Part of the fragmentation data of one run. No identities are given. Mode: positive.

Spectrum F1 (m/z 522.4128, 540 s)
522.415 466 / 520.411 574 / 519.428 289 / 519.388 250 / 506.398 324 / 321.315 270
300.229 260 / 296.223 250 / 295.219 284 / 242.178 270 / 237.153 260 / 235.127 539
229.199 275 / 229.155 255 / 218.158 289 / 211.132 353 / 209.119 662 / 194.117 324
193.121 373 / 179.104 1000 / 173.127 343 / 165.125 255 / 165.089 270 / 151.116 250
150.092 343 / 141.097 255 / 123.110 275 / 111.041 858

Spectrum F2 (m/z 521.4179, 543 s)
521.415 1000 / 519.382 539 / 485.330 174 / 350.340 161 / 277.175 141 / 267.193 217
263.198 214 / 247.174 281 / 243.168 177 / 237.149 284 / 236.159 207 / 221.154 164
217.159 161 / 210.964 151 / 209.114 134 / 207.208 141 / 197.156 268 / 197.075 258
193.120 151 / 175.122 241 / 175.078 157 / 164.117 144 / 163.119 217 / 147.105 288
135.123 351 / 123.116 268 / 114.094 204 / 105.069 211

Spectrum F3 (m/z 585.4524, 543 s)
582.475 36 / 571.456 33 / 547.437 38 / 523.389 38 / 465.395 32 / 425.349 31
413.374 55 / 412.372 274 / 411.362 1000 / 393.310 37 / 381.220 35 / 327.198 80
317.170 63 / 310.303 36 / 301.161 37 / 299.267 40 / 295.180 70 / 282.250 33
269.174 35 / 235.169 41 / 227.129 94 / 194.159 33 / 191.182 44 / 187.145 35
181.131 42 / 169.192 44 / 131.082 49 / 109.061 44

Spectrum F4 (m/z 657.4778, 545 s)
655.493 123 / 655.451 249 / 654.519 76 / 413.364 157 / 412.364 260 / 411.359 1000
407.299 65 / 402.229 170 / 401.229 568 / 357.274 89 / 349.264 60 / 344.208 68
320.196 62 / 317.109 59 / 310.226 62 / 307.274 66 / 237.152 71 / 227.128 88
215.129 61 / 201.069 63 / 193.116 70 / 175.140 66 / 165.128 60 / 161.129 78
139.080 62 / 135.117 106 / 117.089 118 / 109.061 63

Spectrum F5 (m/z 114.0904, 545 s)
114.091 1000

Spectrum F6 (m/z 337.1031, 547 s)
337.104 1000 / 335.216 129 / 321.129 317 / 309.317 40 / 304.307 129 / 303.304 99
300.195 135 / 287.238 149 / 258.153 109 / 207.217 274 / 177.090 175 / 165.086 188
137.095 132 / 119.088 238 / 114.092 238 / 111.070 201

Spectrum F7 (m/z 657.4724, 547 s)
657.468 542 / 655.491 73 / 654.496 109 / 637.478 102 / 579.475 57 / 413.371 97
412.365 151 / 411.357 1000 / 402.226 91 / 401.226 785 / 397.215 62 / 395.365 59
387.258 54 / 375.247 61 / 349.246 73 / 337.228 59 / 276.282 59 / 260.179 69
258.160 58 / 255.204 54 / 244.156 53 / 210.127 67 / 203.143 67 / 196.136 55
193.123 62 / 144.109 59 / 135.099 65 / 123.085 85

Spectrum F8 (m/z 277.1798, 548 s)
275.071 145 / 260.173 308 / 259.194 410 / 259.169 649 / 241.162 444 / 219.168 436
217.163 308 / 217.024 572 / 201.042 444 / 195.104 291 / 179.102 325 / 171.113 1000
166.135 761 / 163.110 478 / 159.096 641 / 151.110 564 / 139.078 710 / 107.082 342

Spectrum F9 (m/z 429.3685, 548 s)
429.367 1000 / 427.368 145 / 427.298 160 / 412.356 96 / 411.371 395 / 410.346 102
311.141 192 / 296.342 215 / 280.085 96 / 277.202 142 / 248.130 99 / 243.126 116
239.235 151 / 237.117 96 / 233.141 154 / 220.142 157 / 216.145 154 / 195.114 157
191.105 247 / 187.147 140 / 177.163 140 / 167.107 93 / 166.096 192 / 165.088 238
163.157 215 / 161.126 206 / 135.112 192 / 109.098 195

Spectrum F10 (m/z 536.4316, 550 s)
534.421 225 / 533.444 178 / 379.777 184 / 365.340 241 / 364.170 213 / 341.198 248
292.175 257 / 283.276 302 / 282.279 857 / 281.304 216 / 255.204 181 / 252.172 216
243.184 203 / 238.155 178 / 234.161 229 / 226.791 181 / 203.169 178 / 195.134 194
194.124 556 / 193.119 1000 / 175.110 327 / 133.097 181 / 121.073 225 / 113.063 178
111.079 187 / 107.078 194 / 105.067 181 / 101.058 181

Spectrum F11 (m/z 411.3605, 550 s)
411.358 1000 / 409.381 116 / 393.346 48 / 393.260 28 / 377.288 33 / 333.246 34
315.272 27 / 313.277 51 / 280.197 29 / 275.272 28 / 245.160 43 / 231.218 43
227.146 35 / 223.167 34 / 215.183 55 / 211.148 45 / 201.149 28 / 189.165 32
179.108 34 / 173.135 44 / 159.100 28 / 157.098 36 / 153.066 30 / 137.093 41
127.068 35 / 126.097 35 / 111.118 43 / 103.082 38

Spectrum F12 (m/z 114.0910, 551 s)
114.228 55 / 114.091 1000

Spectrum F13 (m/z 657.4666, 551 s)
657.470 736 / 637.466 285 / 413.370 764 / 412.360 976 / 411.362 1000 / 403.251 601
401.225 576 / 382.239 236 / 363.250 229 / 291.216 368 / 279.171 271 / 251.195 257
241.197 243 / 233.168 611 / 231.196 465 / 214.153 549 / 203.126 521 / 191.163 274
173.152 913 / 151.112 417 / 133.087 306 / 120.087 229 / 116.036 253 / 115.112 826
111.078 444 / 105.071 222 / 99.079 264 / 88.045 257

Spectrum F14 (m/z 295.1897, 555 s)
295.186 1000 / 293.129 130 / 278.176 250 / 277.207 204 / 277.177 781 / 256.263 104
236.163 143 / 236.122 106 / 235.159 104 / 218.155 143 / 213.102 365 / 209.115 200
207.135 100 / 199.146 132 / 195.101 603 / 184.101 215 / 183.100 247 / 168.113 141
167.139 117 / 167.101 171 / 163.080 143 / 159.115 147 / 152.098 158 / 151.115 147
137.095 124 / 125.057 147 / 119.087 195 / 109.060 317

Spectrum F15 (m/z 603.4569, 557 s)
603.456 759 / 601.449 469 / 585.466 76 / 517.414 78 / 489.418 85 / 432.385 68
412.375 81 / 365.245 73 / 347.204 67 / 339.302 78 / 320.193 174 / 319.189 1000
318.181 138 / 317.173 163 / 293.179 76 / 291.167 87 / 241.155 78 / 227.157 96
213.006 67 / 205.126 65 / 177.088 70 / 166.101 71 / 155.109 67 / 153.096 108
141.091 80 / 115.075 87 / 111.080 67 / 107.080 67

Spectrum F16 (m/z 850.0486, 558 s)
847.627 57 / 847.575 60 / 846.647 73 / 809.017 202 / 807.998 1000 / 675.981 123
583.976 75 / 471.969 94 / 465.340 60 / 431.946 58 / 408.317 63 / 407.310 63
365.256 52 / 359.956 56 / 349.259 63 / 291.214 105 / 277.176 54 / 261.172 69
245.937 92 / 234.177 87 / 233.176 341 / 204.150 85 / 203.131 76 / 176.137 74
175.133 825 / 117.091 260 / 115.071 110 / 101.095 78

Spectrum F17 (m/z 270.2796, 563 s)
270.283 1000 / 253.172 131 / 252.169 154 / 251.196 170 / 241.064 115 / 239.187 173
233.203 34 / 233.169 39 / 225.150 73 / 149.056 131

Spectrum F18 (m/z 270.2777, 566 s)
270.281 1000 / 212.234 50 / 200.198 77 / 109.101 122 / 97.066 67 / 96.087 92

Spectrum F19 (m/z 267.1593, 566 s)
250.156 744 / 249.182 1000 / 233.222 556 / 233.144 578 / 231.119 400 / 213.131 545
206.158 211 / 203.139 689 / 191.110 511 / 186.047 578 / 175.108 766 / 171.111 122
167.106 733 / 139.080 455 / 111.075 578 / 109.096 833 / 85.064 844

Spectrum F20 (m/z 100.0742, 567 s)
100.113 244 / 100.075 1000 / 99.055 54

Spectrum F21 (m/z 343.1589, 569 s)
341.198 486 / 325.201 109 / 323.215 142 / 253.148 49 / 221.196 235 / 181.090 231
164.078 336 / 163.072 1000 / 159.115 125 / 105.026 130

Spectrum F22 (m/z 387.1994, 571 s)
387.202 1000 / 385.345 172 / 385.250 146 / 368.266 117 / 327.070 81 / 309.169 105
308.195 179 / 292.208 91 / 287.199 157 / 282.138 105 / 227.025 98 / 225.046 55
101.054 181 / 95.087 169

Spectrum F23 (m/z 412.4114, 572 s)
395.269 704 / 394.409 852 / 375.335 395 / 369.974 667 / 350.287 445 / 323.173 556
295.299 482 / 272.211 618 / 269.224 518 / 242.200 420 / 235.165 333 / 229.156 407
201.164 667 / 199.142 753 / 181.005 457 / 132.096 407 / 119.087 827 / 109.100 815
109.064 1000

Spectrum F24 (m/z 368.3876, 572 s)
368.393 1000 / 352.250 44 / 350.244 42 / 312.309 109 / 310.092 126 / 308.262 75
200.198 83 / 195.098 37 / 181.123 100 / 175.152 113 / 123.079 75 / 109.076 100

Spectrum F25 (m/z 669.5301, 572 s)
669.527 1000 / 667.494 38 / 651.441 29 / 649.527 49 / 417.204 30 / 407.367 34
399.212 40 / 364.264 28 / 355.223 52 / 355.059 28 / 341.205 33 / 329.151 44
317.237 43 / 315.250 30 / 293.288 31 / 281.269 33 / 279.212 30 / 277.180 30
263.187 28 / 262.159 31 / 247.175 51 / 245.770 33 / 165.104 33 / 157.126 35
139.105 31 / 137.101 40 / 107.085 44 / 99.077 49

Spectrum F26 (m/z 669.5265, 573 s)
669.524 1000 / 667.516 75 / 648.542 47 / 635.497 49 / 571.393 75 / 544.352 45
435.337 45 / 423.379 54 / 415.238 44 / 403.254 45 / 394.301 56 / 359.036 65
343.009 49 / 321.274 64 / 315.288 43 / 273.147 44 / 229.203 44 / 227.163 50
213.112 44 / 191.138 53 / 189.089 54 / 187.149 49 / 174.122 52 / 167.104 55
153.092 48 / 123.044 83 / 115.075 44 / 109.066 112

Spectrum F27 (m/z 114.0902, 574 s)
114.091 1000 / 113.616 37 / 113.072 108

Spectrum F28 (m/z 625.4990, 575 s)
625.497 1000 / 623.485 45 / 623.032 146 / 622.029 175 / 609.547 60 / 607.474 49
475.210 49 / 411.360 84 / 359.183 77 / 337.173 59 / 316.288 52 / 296.197 60
285.954 69 / 285.183 57 / 283.193 71 / 279.195 108 / 239.158 43 / 237.101 48
223.139 58 / 217.180 59 / 215.177 53 / 196.141 54 / 187.153 51 / 186.964 43
177.118 61 / 175.130 61 / 151.109 65 / 125.131 44

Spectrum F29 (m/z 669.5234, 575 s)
669.524 1000 / 588.527 91 / 465.345 68 / 423.368 54 / 389.227 93 / 383.153 86
359.027 95 / 335.261 90 / 325.288 57 / 296.194 83 / 295.194 232 / 281.223 55
251.167 61 / 239.094 64 / 230.138 57 / 227.119 55 / 226.162 65 / 222.146 62
213.106 66 / 203.109 86 / 187.159 109 / 183.138 66 / 179.112 98 / 175.136 62
150.089 66 / 131.093 87 / 125.092 62 / 109.105 106

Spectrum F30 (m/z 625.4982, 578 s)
625.500 1000 / 623.024 151 / 622.579 53 / 622.022 105 / 608.501 41 / 475.993 64
475.388 46 / 411.370 47 / 321.246 42 / 296.197 70 / 279.196 52 / 269.183 73
245.213 53 / 233.180 42 / 229.108 49 / 228.206 62 / 215.179 50 / 185.192 49
176.135 51 / 173.098 54 / 171.101 58 / 167.104 75 / 167.070 55 / 164.113 56
162.102 57 / 151.094 63 / 125.020 71 / 111.080 44

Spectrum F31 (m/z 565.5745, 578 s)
565.567 1000 / 563.505 118 / 563.466 67 / 549.471 73 / 544.519 108 / 505.366 64
415.208 53 / 369.187 63 / 327.340 225 / 311.311 151 / 310.311 729 / 309.324 127
300.310 53 / 299.307 138 / 283.288 147 / 282.278 624 / 282.210 54 / 281.294 71
262.246 99 / 253.260 81 / 251.169 131 / 239.120 53 / 218.089 68 / 175.109 77
167.104 55 / 121.100 59 / 91.054 77 / 85.066 68

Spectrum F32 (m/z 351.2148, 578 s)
351.214 1000 / 349.226 175 / 349.188 198 / 335.299 175 / 333.201 520 / 329.379 155
280.130 159 / 275.197 182 / 253.112 163 / 218.974 52 / 189.135 218 / 183.100 175
139.116 274 / 127.072 198 / 123.077 254

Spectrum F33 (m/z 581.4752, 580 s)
581.476 1000 / 562.511 187 / 554.879 52 / 413.380 113 / 411.366 74 / 395.371 249
371.223 62 / 366.124 52 / 353.323 54 / 325.091 52 / 300.284 59 / 280.197 102
279.195 69 / 263.254 52 / 262.276 84 / 259.225 59 / 247.156 51 / 245.222 58
241.207 75 / 207.132 73 / 199.147 52 / 189.134 56 / 181.118 55 / 173.133 77
173.096 152 / 111.075 71 / 109.101 78 / 101.061 68

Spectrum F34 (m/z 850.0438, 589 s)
850.055 802 / 847.587 91 / 831.315 88 / 809.001 555 / 808.002 1000 / 675.990 112
583.983 138 / 563.972 126 / 543.966 123 / 523.948 143 / 475.277 94 / 451.949 90
431.943 158 / 429.945 120 / 348.970 93 / 319.921 94 / 317.932 129 / 299.928 87
263.151 84 / 258.958 82 / 248.913 119 / 233.175 125 / 231.201 81 / 209.134 132
192.099 78 / 175.985 87 / 175.128 188 / 87.044 112

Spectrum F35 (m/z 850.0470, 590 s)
809.997 69 / 809.018 178 / 808.002 1000 / 695.977 63 / 694.026 81 / 675.979 65
593.371 61 / 589.494 73 / 543.953 80 / 523.961 64 / 385.993 54 / 367.215 60
319.932 74 / 291.223 56 / 283.203 53 / 272.213 56 / 248.926 67 / 245.940 52
236.962 93 / 227.089 60 / 223.098 52 / 203.123 53 / 199.985 79 / 193.054 55
169.123 57 / 123.082 57 / 117.088 69 / 115.115 62

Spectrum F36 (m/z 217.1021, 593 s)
217.106 1000 / 194.959 165 / 161.085 258

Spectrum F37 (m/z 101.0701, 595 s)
101.503 14 / 101.115 67 / 101.072 1000

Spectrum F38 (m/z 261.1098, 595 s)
220.121 821 / 220.080 768 / 205.115 714 / 107.084 1000

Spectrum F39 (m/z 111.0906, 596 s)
111.092 1000 / 110.071 229

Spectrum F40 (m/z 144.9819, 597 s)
144.981 1000 / 137.986 29 / 135.969 84 / 132.964 31 / 131.961 85 / 128.962 22
123.967 27 / 121.966 566 / 118.968 44 / 117.978 222 / 117.960 210 / 99.969 24
99.114 12 / 99.065 50 / 92.949 35

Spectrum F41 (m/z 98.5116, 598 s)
97.009 893 / 90.946 124 / 88.952 158 / 88.006 148 / 87.004 1000 / 78.998 192

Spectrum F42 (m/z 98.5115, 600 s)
96.009 399 / 90.945 62 / 90.006 160 / 89.962 124 / 88.991 155 / 88.104 57
88.001 358 / 87.003 1000

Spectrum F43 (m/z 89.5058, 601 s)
88.005 122 / 87.003 1000 / 81.935 79 / 79.016 62 / 77.996 108

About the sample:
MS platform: maXis
Run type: blank
Study: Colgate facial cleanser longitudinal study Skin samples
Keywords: Facial cleanser, skin, temporal
